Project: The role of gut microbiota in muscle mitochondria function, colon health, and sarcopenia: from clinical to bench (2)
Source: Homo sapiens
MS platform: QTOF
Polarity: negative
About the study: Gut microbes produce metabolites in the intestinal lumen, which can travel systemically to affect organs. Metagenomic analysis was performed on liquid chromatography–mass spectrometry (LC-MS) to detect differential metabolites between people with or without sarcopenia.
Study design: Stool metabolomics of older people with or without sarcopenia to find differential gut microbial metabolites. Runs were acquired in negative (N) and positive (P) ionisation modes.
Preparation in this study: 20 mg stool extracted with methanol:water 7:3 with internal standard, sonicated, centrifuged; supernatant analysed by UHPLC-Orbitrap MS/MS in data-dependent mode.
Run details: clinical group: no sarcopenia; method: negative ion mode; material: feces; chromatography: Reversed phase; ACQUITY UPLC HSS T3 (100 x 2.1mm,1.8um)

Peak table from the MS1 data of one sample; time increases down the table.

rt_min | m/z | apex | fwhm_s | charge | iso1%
4.96 | 341.103 | 5.7e2 | 2 | - | -
4.97 | 183.103 | 4.6e2 | 4 | - | -
4.97 | 255.232 | 2.5e2 | 4 | - | -
4.98 | 327.181 | 4.4e2 | 3 | - | -
4.98 | 197.930 | 3.3e2 | 7 | - | -
4.98 | 305.152 | 5.5e2 | 2 | - | -
4.98 | 211.000 | 2.8e2 | 7 | - | -
4.98 | 363.941 | 2.7e2 | 5 | - | -
4.98 | 218.005 | 2.7e2 | 2 | - | -
4.99 | 222.835 | 4.2e2 | 4 | - | -
5.00 | 413.199 | 8.5e2 | 3 | - | -
5.00 | 565.320 | 4.8e2 | 10 | - | -
5.00 | 247.155 | 3.1e2 | 10 | - | -
5.01 | 221.081 | 3.3e2 | 2 | - | -
5.03 | 579.352 | 4.3e2 | 2 | - | -
5.03 | 168.914 | 2.6e2 | 4 | - | -
5.03 | 201.113 | 7.2e2 | 5 | - | -
5.03 | 432.241 | 5.1e2 | 4 | - | -
5.03 | 245.139 | 2.8e2 | 2 | - | -
5.04 | 514.891 | 3.4e2 | 4 | - | -
5.04 | 253.828 | 3.3e2 | 3 | - | -
5.04 | 261.813 | 2.4e2 | 6 | - | -
5.05 | 186.056 | 5.5e2 | 2 | - | -
5.06 | 273.170 | 3.6e2 | 6 | - | -
5.07 | 187.051 | 5.3e2 | 3 | - | -
5.07 | 301.201 | 3.7e2 | 4 | - | -
5.07 | 185.875 | 3.0e2 | 2 | - | -
5.07 | 287.056 | 4.2e2 | 2 | - | -
5.07 | 219.796 | 3.5e2 | 4 | - | -
5.07 | 383.152 | 3.4e2 | 2 | - | -
5.09 | 134.894 | 4.0e2 | 11 | - | -
5.12 | 213.113 | 3.8e2 | 18 | - | -
5.12 | 211.000 | 2.9e2 | 6 | - | -
5.12 | 229.144 | 8.7e2 | 4 | - | -
5.12 | 359.170 | 5.9e2 | 3 | - | -
5.13 | 220.846 | 5.4e2 | 90 | - | -
5.13 | 390.057 | 4.9e2 | 3 | - | -
5.13 | 981.016 | 3.7e2 | 18 | - | -
5.13 | 269.140 | 3.2e2 | 3 | - | -
5.14 | 403.224 | 7.0e2 | 3 | - | -
5.14 | 430.242 | 5.5e2 | 3 | - | -
5.14 | 363.038 | 3.8e2 | 2 | - | -
5.14 | 467.264 | 2.9e2 | 2 | - | -
5.15 | 349.084 | 6.4e2 | 3 | - | -
5.15 | 143.991 | 3.8e2 | 6 | - | -
5.15 | 203.887 | 2.6e2 | 5 | - | -
5.16 | 427.100 | 5.3e2 | 2 | - | -
5.16 | 311.093 | 3.4e2 | 2 | - | -
5.17 | 489.212 | 6.6e2 | 4 | - | -
5.17 | 447.204 | 3.4e2 | 3 | - | -
5.17 | 155.107 | 3.8e2 | 4 | - | -
5.17 | 217.865 | 2.6e2 | 6 | - | -
5.18 | 178.834 | 7.2e2 | 95 | - | -
5.19 | 343.082 | 1.1e3 | 3 | - | -
5.19 | 158.847 | 4.6e2 | 112 | - | -
5.19 | 315.180 | 4.0e2 | 2 | - | -
5.19 | 162.806 | 2.9e2 | 4 | - | -
5.19 | 92.929 | 2.7e2 | 3 | - | -
5.20 | 267.123 | 6.5e2 | 3 | - | -
5.20 | 193.816 | 5.8e2 | 99 | - | -
5.21 | 491.284 | 1.1e3 | 11 | 1 | 36
5.21 | 824.347 | 4.4e2 | 3 | - | -
5.21 | 514.891 | 3.0e2 | 10 | - | -
5.23 | 405.263 | 8.0e2 | 2 | - | -
5.23 | 222.834 | 5.9e2 | 4 | - | -
5.23 | 268.953 | 2.9e2 | 13 | - | -
5.25 | 357.101 | 9.1e2 | 4 | - | -
5.25 | 168.030 | 7.5e2 | 9 | - | -
5.25 | 197.930 | 3.0e2 | 10 | - | -
5.26 | 253.827 | 3.9e2 | 20 | - | -
5.26 | 255.121 | 3.1e2 | 6 | - | -
5.26 | 221.794 | 2.7e2 | 3 | - | -
5.27 | 211.000 | 2.6e2 | 3 | - | -
5.27 | 223.098 | 1.0e3 | 3 | - | -
5.27 | 470.275 | 8.1e2 | 3 | - | -
5.27 | 385.185 | 5.6e2 | 2 | - | -
5.27 | 301.201 | 5.1e2 | 2 | - | -
5.27 | 258.819 | 4.8e2 | 147 | - | -
5.29 | 256.822 | 5.0e2 | 120 | - | -
5.30 | 428.227 | 1.1e3 | 2 | - | -
5.31 | 373.186 | 9.0e2 | 4 | - | -
5.31 | 209.079 | 7.3e2 | 3 | - | -
5.31 | 285.065 | 6.6e2 | 3 | - | -
5.31 | 243.160 | 5.2e2 | 73 | - | -
5.31 | 289.915 | 4.3e2 | 2 | - | -
5.32 | 115.077 | 9.0e2 | 3 | - | -
5.32 | 287.918 | 4.0e2 | 2 | - | -
5.32 | 157.087 | 2.6e2 | 5 | - | -
5.32 | 429.194 | 3.8e2 | 3 | - | -
5.32 | 249.977 | 3.2e2 | 3 | - | -
5.33 | 394.198 | 4.7e2 | 2 | - | -
5.33 | 173.013 | 4.2e2 | 25 | - | -
5.37 | 225.112 | 3.6e2 | 3 | - | -
5.37 | 445.189 | 6.0e2 | 4 | - | -
5.37 | 297.983 | 5.9e2 | 28 | - | -
5.37 | 393.064 | 4.7e2 | 4 | - | -
5.38 | 166.866 | 5.3e2 | 83 | - | -
5.38 | 299.979 | 3.9e2 | 14 | - | -
5.40 | 271.155 | 3.3e2 | 3 | - | -
5.41 | 201.889 | 4.4e2 | 15 | - | -
5.41 | 171.888 | 2.7e2 | 4 | - | -
5.43 | 211.000 | 3.2e2 | 5 | - | -
5.44 | 254.949 | 4.3e2 | 78 | - | -
5.44 | 119.037 | 3.6e2 | 7 | - | -
5.45 | 377.069 | 5.4e2 | 9 | - | -
5.45 | 520.908 | 3.2e2 | 2 | - | -
5.47 | 181.838 | 2.9e2 | 2 | - | -
5.47 | 197.930 | 3.1e2 | 20 | - | -
5.47 | 216.881 | 2.8e2 | 4 | - | -
5.48 | 385.168 | 5.5e2 | 8 | - | -
5.48 | 181.123 | 3.7e2 | 2 | - | -
5.48 | 218.006 | 2.8e2 | 3 | - | -
5.50 | 465.285 | 1.1e3 | 3 | - | -
5.50 | 441.240 | 8.4e2 | 3 | - | -
5.50 | 413.199 | 3.2e2 | 3 | - | -
5.51 | 373.092 | 9.4e2 | 3 | - | -
5.52 | 222.831 | 6.4e2 | 28 | - | -
5.53 | 201.149 | 3.0e2 | 6 | - | -
5.53 | 198.808 | 2.8e2 | 8 | - | -
5.54 | 253.827 | 3.8e2 | 23 | - | -
5.54 | 182.930 | 2.8e2 | 3 | - | -
5.55 | 119.037 | 2.8e2 | 5 | - | -
5.56 | 241.144 | 4.5e2 | 92 | - | -
5.57 | 327.217 | 4.1e2 | 8 | - | -
5.57 | 395.196 | 3.3e2 | 4 | - | -
5.57 | 184.877 | 2.7e2 | 4 | - | -
5.58 | 393.182 | 9.1e2 | 6 | - | -
5.58 | 535.337 | 5.2e2 | 2 | - | -
5.58 | 118.919 | 3.0e2 | 18 | - | -
5.59 | 571.185 | 5.8e2 | 2 | - | -
5.59 | 558.194 | 5.2e2 | 3 | - | -
5.59 | 598.080 | 4.2e2 | 2 | - | -
5.59 | 255.159 | 2.8e2 | 3 | - | -
5.59 | 261.813 | 2.3e2 | 7 | - | -
5.60 | 138.019 | 2.5e2 | 4 | - | -
5.61 | 127.871 | 4.2e2 | 13 | - | -
5.61 | 215.129 | 6.5e2 | 3 | - | -
5.61 | 557.288 | 5.3e2 | 2 | - | -
5.61 | 261.171 | 3.6e2 | 11 | - | -
5.62 | 119.947 | 5.4e2 | 105 | - | -
5.64 | 127.113 | 9.7e2 | 29 | - | -
5.64 | 345.227 | 8.1e2 | 2 | - | -
5.64 | 173.013 | 3.9e2 | 11 | - | -
5.64 | 103.977 | 3.3e2 | 6 | - | -
5.65 | 491.183 | 6.0e2 | 3 | - | -
5.66 | 518.201 | 6.5e2 | 2 | - | -
5.66 | 431.901 | 5.2e2 | 3 | - | -
5.66 | 433.898 | 5.0e2 | 2 | - | -
5.66 | 585.194 | 4.0e2 | 2 | - | -
5.66 | 531.220 | 3.4e2 | 2 | - | -
5.66 | 466.265 | 3.1e2 | 3 | - | -
5.67 | 981.016 | 3.2e2 | 19 | - | -
5.69 | 223.841 | 8.6e2 | 95 | - | -
5.69 | 273.170 | 8.5e2 | 3 | - | -
5.69 | 138.020 | 3.4e2 | 2 | - | -
5.73 | 218.079 | 5.2e2 | 3 | - | -
5.73 | 363.941 | 3.1e2 | 10 | - | -
5.74 | 364.940 | 8.7e2 | 3 | - | -
5.74 | 220.094 | 4.5e2 | 3 | - | -
5.74 | 160.110 | 4.2e2 | 2 | - | -
5.74 | 158.094 | 3.4e2 | 2 | - | -
5.75 | 409.189 | 7.7e2 | 15 | - | -
5.75 | 612.385 | 7.0e2 | 2 | - | -
5.75 | 503.267 | 6.1e2 | 3 | - | -
5.75 | 837.545 | 4.8e2 | 2 | - | -
5.75 | 426.212 | 4.2e2 | 2 | - | -
5.75 | 571.217 | 3.9e2 | 2 | - | -
5.75 | 550.187 | 3.8e2 | 3 | - | -
5.76 | 489.282 | 8.1e2 | 3 | - | -
5.76 | 505.247 | 8.0e2 | 4 | - | -
5.76 | 103.977 | 3.0e2 | 8 | - | -
5.76 | 445.190 | 7.3e2 | 4 | - | -
5.78 | 227.129 | 9.1e2 | 5 | - | -
5.79 | 216.880 | 3.7e2 | 16 | - | -
5.80 | 393.193 | 4.7e2 | 11 | - | -
5.80 | 125.873 | 3.2e2 | 4 | - | -
5.81 | 405.015 | 2.6e2 | 2 | - | -
5.81 | 522.306 | 4.7e2 | 2 | - | -
5.81 | 255.159 | 3.4e2 | 10 | - | -
5.82 | 487.266 | 3.1e2 | 2 | - | -
5.85 | 421.977 | 5.7e2 | 2 | - | -
5.85 | 457.954 | 4.9e2 | 2 | - | -
5.85 | 459.951 | 3.9e2 | 2 | - | -
5.85 | 337.048 | 3.3e2 | 2 | - | -
5.86 | 364.066 | 8.9e2 | 3 | - | -
5.86 | 465.906 | 4.8e2 | 3 | - | -
5.86 | 211.000 | 3.2e2 | 11 | - | -
5.86 | 286.048 | 5.1e2 | 3 | - | -
5.87 | 443.253 | 9.3e2 | 4 | - | -
5.87 | 346.056 | 4.7e2 | 3 | - | -
5.88 | 392.227 | 9.3e2 | 5 | - | -
5.88 | 618.045 | 7.0e2 | 3 | - | -
5.88 | 514.283 | 3.6e2 | 2 | - | -
5.89 | 553.173 | 1.0e3 | 4 | - | -
5.89 | 616.046 | 9.2e2 | 3 | - | -
5.89 | 455.206 | 7.1e2 | 3 | - | -
5.89 | 413.197 | 3.5e2 | 2 | - | -
5.89 | 981.015 | 3.3e2 | 8 | - | -
5.89 | 387.190 | 2.5e2 | 3 | - | -
5.90 | 169.087 | 3.5e2 | 3 | - | -
5.90 | 401.087 | 3.2e2 | 2 | - | -
5.91 | 508.326 | 6.8e2 | 3 | - | -
5.91 | 194.956 | 5.1e2 | 150 | - | -
5.91 | 263.128 | 3.7e2 | 2 | - | -
5.91 | 119.037 | 3.0e2 | 8 | - | -
5.92 | 257.175 | 7.1e2 | 5 | - | -
5.92 | 605.296 | 4.8e2 | 3 | - | -
5.93 | 403.248 | 9.4e2 | 3 | - | -
5.93 | 182.930 | 3.4e2 | 4 | - | -
5.93 | 206.975 | 3.2e2 | 2 | - | -
5.94 | 125.874 | 3.9e2 | 14 | - | -
5.95 | 222.835 | 4.6e2 | 7 | - | -
5.95 | 269.137 | 3.7e2 | 12 | - | -
5.95 | 127.871 | 3.5e2 | 3 | - | -
5.95 | 520.910 | 3.3e2 | 3 | - | -
5.95 | 145.864 | 3.2e2 | 4 | - | -
5.95 | 299.005 | 3.0e2 | 5 | - | -
5.96 | 200.904 | 2.7e2 | 3 | - | -
5.97 | 311.998 | 3.9e2 | 19 | - | -
5.98 | 222.843 | 4.1e2 | 5 | - | -
5.99 | 323.183 | 5.1e2 | 3 | - | -
5.99 | 197.930 | 3.2e2 | 8 | - | -
6.00 | 254.948 | 3.8e2 | 17 | - | -
6.01 | 167.144 | 3.1e2 | 5 | - | -
6.01 | 119.037 | 2.8e2 | 4 | - | -
6.01 | 168.914 | 2.8e2 | 9 | - | -
6.01 | 464.301 | 8.9e2 | 3 | - | -
6.01 | 393.193 | 3.4e2 | 3 | - | -
6.01 | 94.981 | 3.1e2 | 7 | - | -
6.02 | 413.199 | 4.1e2 | 3 | - | -
6.03 | 210.949 | 9.9e2 | 25 | - | -
6.04 | 253.827 | 4.6e2 | 17 | - | -
6.04 | 177.845 | 4.1e2 | 13 | - | -
6.04 | 363.941 | 3.1e2 | 9 | - | -
6.04 | 206.975 | 2.7e2 | 3 | - | -
6.05 | 211.000 | 4.0e2 | 14 | - | -
6.06 | 203.832 | 6.9e2 | 22 | - | -
6.06 | 261.813 | 3.3e2 | 4 | - | -
6.06 | 255.761 | 3.0e2 | 4 | - | -
6.06 | 589.301 | 2.9e2 | 6 | - | -
6.06 | 375.183 | 3.3e2 | 2 | - | -
6.06 | 520.909 | 2.6e2 | 3 | - | -
6.07 | 245.895 | 9.0e2 | 17 | - | -
6.07 | 493.198 | 4.5e2 | 2 | - | -
6.07 | 272.128 | 4.1e2 | 2 | - | -
6.08 | 520.217 | 6.8e2 | 2 | - | -
6.08 | 495.213 | 5.3e2 | 3 | - | -
6.08 | 217.850 | 4.2e2 | 19 | - | -
6.08 | 272.111 | 2.9e2 | 5 | - | -
6.09 | 211.946 | 1.1e3 | 21 | - | -
6.09 | 522.232 | 9.1e2 | 3 | - | -
6.09 | 186.121 | 3.3e2 | 7 | - | -
6.11 | 222.831 | 5.4e2 | 50 | - | -
6.11 | 488.238 | 5.0e2 | 3 | - | -
6.11 | 528.243 | 4.8e2 | 2 | - | -
6.11 | 421.258 | 8.3e2 | 3 | - | -
6.11 | 101.002 | 2.8e2 | 5 | - | -
6.12 | 218.876 | 4.5e2 | 18 | - | -
6.12 | 495.331 | 3.7e2 | 3 | - | -
6.12 | 162.808 | 3.2e2 | 4 | - | -
6.12 | 981.014 | 2.6e2 | 4 | - | -
6.13 | 483.287 | 4.9e2 | 3 | - | -
6.13 | 364.937 | 2.9e2 | 6 | - | -
6.13 | 218.006 | 2.8e2 | 8 | - | -
6.14 | 371.188 | 6.7e2 | 4 | - | -
6.14 | 117.020 | 5.9e2 | 205 | - | -
6.14 | 323.199 | 4.6e2 | 2 | - | -
6.15 | 442.280 | 3.5e2 | 6 | - | -
6.17 | 489.282 | 8.6e2 | 3 | - | -
6.17 | 465.239 | 7.3e2 | 2 | - | -
6.17 | 527.228 | 5.0e2 | 2 | - | -
6.18 | 570.117 | 1.1e3 | 3 | - | -
6.18 | 568.121 | 9.4e2 | 3 | - | -
6.18 | 492.257 | 7.2e2 | 3 | - | -
6.18 | 532.143 | 5.5e2 | 2 | - | -
6.18 | 572.114 | 4.3e2 | 2 | - | -
6.20 | 136.892 | 4.5e2 | 8 | - | -
6.20 | 239.129 | 4.4e2 | 3 | - | -
6.20 | 467.209 | 3.6e2 | 7 | - | -
6.21 | 573.186 | 9.3e2 | 4 | - | -
6.21 | 473.218 | 4.5e2 | 2 | - | -
6.22 | 597.230 | 1.0e3 | 3 | 1 | 39
6.22 | 635.175 | 8.2e2 | 3 | - | -
6.22 | 411.216 | 6.9e2 | 2 | - | -
6.22 | 640.092 | 5.2e2 | 3 | - | -
6.22 | 167.108 | 4.6e2 | 2 | - | -
6.22 | 1053.441 | 4.1e2 | 2 | - | -
6.23 | 249.015 | 3.8e2 | 3 | - | -
6.23 | 679.164 | 3.6e2 | 2 | - | -
6.24 | 552.162 | 3.4e2 | 2 | - | -
6.25 | 351.159 | 6.9e2 | 2 | - | -
6.25 | 209.082 | 6.2e2 | 2 | - | -
6.26 | 299.186 | 7.2e2 | 4 | - | -
6.26 | 521.192 | 4.4e2 | 3 | - | -
6.26 | 485.216 | 3.4e2 | 2 | - | -
6.27 | 307.118 | 5.6e2 | 2 | - | -
6.27 | 270.974 | 2.5e2 | 4 | - | -
6.28 | 103.977 | 4.8e2 | 21 | - | -
6.29 | 145.865 | 3.0e2 | 7 | - | -
6.29 | 768.863 | 2.5e2 | 4 | - | -
6.30 | 539.321 | 4.4e2 | 2 | - | -
6.30 | 257.176 | 5.7e2 | 5 | - | -
6.30 | 983.990 | 3.7e2 | 98 | - | -
6.31 | 468.258 | 9.6e2 | 3 | - | -
6.31 | 427.178 | 6.7e2 | 4 | - | -
6.31 | 220.846 | 4.6e2 | 35 | - | -
6.31 | 141.092 | 4.6e2 | 3 | - | -
6.31 | 530.128 | 3.9e2 | 2 | - | -
6.31 | 143.991 | 2.6e2 | 5 | - | -
6.32 | 371.116 | 6.3e2 | 5 | - | -
6.33 | 218.005 | 3.4e2 | 6 | - | -
6.33 | 125.874 | 2.4e2 | 3 | - | -
6.34 | 463.222 | 1.0e3 | 5 | - | -
6.34 | 329.232 | 6.9e2 | 3 | - | -
6.34 | 217.850 | 3.8e2 | 29 | - | -
6.35 | 490.240 | 9.5e2 | 5 | - | -
6.35 | 487.266 | 8.3e2 | 5 | 1 | 45
6.35 | 568.101 | 7.9e2 | 3 | - | -
6.35 | 566.104 | 7.5e2 | 3 | - | -
6.35 | 415.215 | 6.6e2 | 4 | - | -
6.35 | 501.251 | 6.3e2 | 3 | - | -
6.35 | 525.212 | 5.9e2 | 5 | - | -
6.35 | 569.200 | 3.4e2 | 3 | - | -
6.36 | 833.515 | 4.7e2 | 2 | - | -
6.36 | 455.207 | 4.6e2 | 2 | - | -
6.36 | 563.251 | 4.4e2 | 3 | - | -
6.36 | 566.227 | 3.1e2 | 2 | - | -
6.36 | 177.845 | 3.1e2 | 4 | - | -
6.37 | 373.168 | 7.1e2 | 10 | - | -
6.37 | 110.984 | 3.6e2 | 7 | - | -
6.38 | 415.143 | 4.2e2 | 3 | - | -
6.40 | 223.170 | 8.3e2 | 4 | - | -
6.40 | 589.300 | 4.7e2 | 14 | - | -
6.40 | 119.037 | 2.9e2 | 18 | - | -
6.40 | 206.974 | 2.5e2 | 2 | - | -
6.40 | 240.924 | 2.5e2 | 3 | - | -
6.41 | 181.160 | 3.6e2 | 4 | - | -
6.42 | 550.227 | 4.7e2 | 2 | - | -
6.42 | 253.827 | 3.5e2 | 10 | - | -
6.42 | 81.953 | 2.5e2 | 3 | - | -
6.43 | 439.225 | 8.4e2 | 3 | - | -
6.43 | 487.235 | 6.3e2 | 4 | - | -
6.43 | 241.793 | 3.0e2 | 11 | - | -
6.43 | 520.907 | 2.9e2 | 11 | - | -
6.43 | 523.208 | 2.8e2 | 2 | - | -
6.45 | 195.933 | 1.0e3 | 38 | - | -
6.45 | 141.128 | 9.6e2 | 40 | - | -
6.45 | 143.991 | 4.0e2 | 18 | - | -
6.46 | 114.934 | 3.2e2 | 11 | - | -
6.47 | 145.864 | 3.5e2 | 8 | - | -
6.47 | 197.930 | 2.9e2 | 22 | - | -
6.49 | 218.006 | 3.4e2 | 12 | - | -
6.49 | 981.016 | 2.9e2 | 16 | - | -
6.50 | 192.958 | 1.1e3 | 67 | - | -
6.50 | 206.975 | 3.4e2 | 7 | - | -
6.50 | 329.233 | 8.8e2 | 3 | - | -
6.53 | 179.841 | 3.2e2 | 18 | - | -
6.54 | 198.907 | 8.1e2 | 31 | - | -
6.54 | 173.013 | 4.3e2 | 63 | - | -
6.54 | 101.002 | 3.2e2 | 22 | - | -
6.55 | 158.847 | 3.1e2 | 2 | - | -
6.56 | 119.947 | 5.2e2 | 32 | - | -
6.56 | 407.112 | 4.1e2 | 2 | - | -
6.57 | 270.974 | 3.3e2 | 27 | - | -
6.57 | 187.134 | 3.0e2 | 5 | - | -
6.58 | 401.301 | 3.2e2 | 2 | - | -
6.58 | 418.324 | 2.8e2 | 4 | - | -
6.60 | 271.191 | 2.6e2 | 3 | - | -
6.61 | 467.299 | 6.3e2 | 3 | - | -
6.63 | 369.172 | 5.9e2 | 6 | - | -
6.63 | 103.977 | 3.4e2 | 16 | - | -
6.64 | 256.822 | 4.3e2 | 34 | - | -
6.64 | 363.941 | 4.2e2 | 36 | - | -
6.64 | 981.017 | 3.2e2 | 4 | - | -
6.64 | 768.860 | 2.7e2 | 4 | - | -
6.65 | 451.268 | 3.7e2 | 2 | - | -
6.67 | 200.905 | 3.2e2 | 4 | - | -
6.68 | 253.827 | 2.7e2 | 3 | - | -
6.69 | 470.228 | 9.5e2 | 6 | - | -
6.69 | 473.302 | 8.3e2 | 3 | - | -
6.69 | 443.255 | 2.8e2 | 3 | - | -
6.70 | 470.274 | 3.2e2 | 2 | - | -
6.70 | 500.321 | 3.2e2 | 2 | - | -
6.70 | 241.793 | 3.1e2 | 12 | - | -
6.70 | 529.866 | 2.8e2 | 3 | - | -
6.71 | 243.160 | 5.5e2 | 4 | - | -
6.71 | 240.924 | 2.8e2 | 3 | - | -
6.72 | 467.209 | 8.4e2 | 5 | 1 | 35
6.72 | 218.006 | 3.4e2 | 3 | - | -
6.74 | 397.165 | 7.8e2 | 5 | - | -
6.74 | 255.159 | 5.2e2 | 30 | - | -
6.74 | 202.153 | 8.4e2 | 27 | - | -
6.76 | 259.190 | 5.3e2 | 2 | - | -
6.77 | 243.790 | 2.5e2 | 5 | - | -
6.78 | 143.991 | 4.4e2 | 6 | - | -
6.78 | 283.152 | 3.7e2 | 14 | - | -
6.79 | 501.247 | 6.4e2 | 3 | - | -
6.79 | 179.841 | 3.6e2 | 4 | - | -
6.79 | 498.288 | 8.6e2 | 3 | - | -
6.79 | 529.867 | 3.1e2 | 3 | - | -
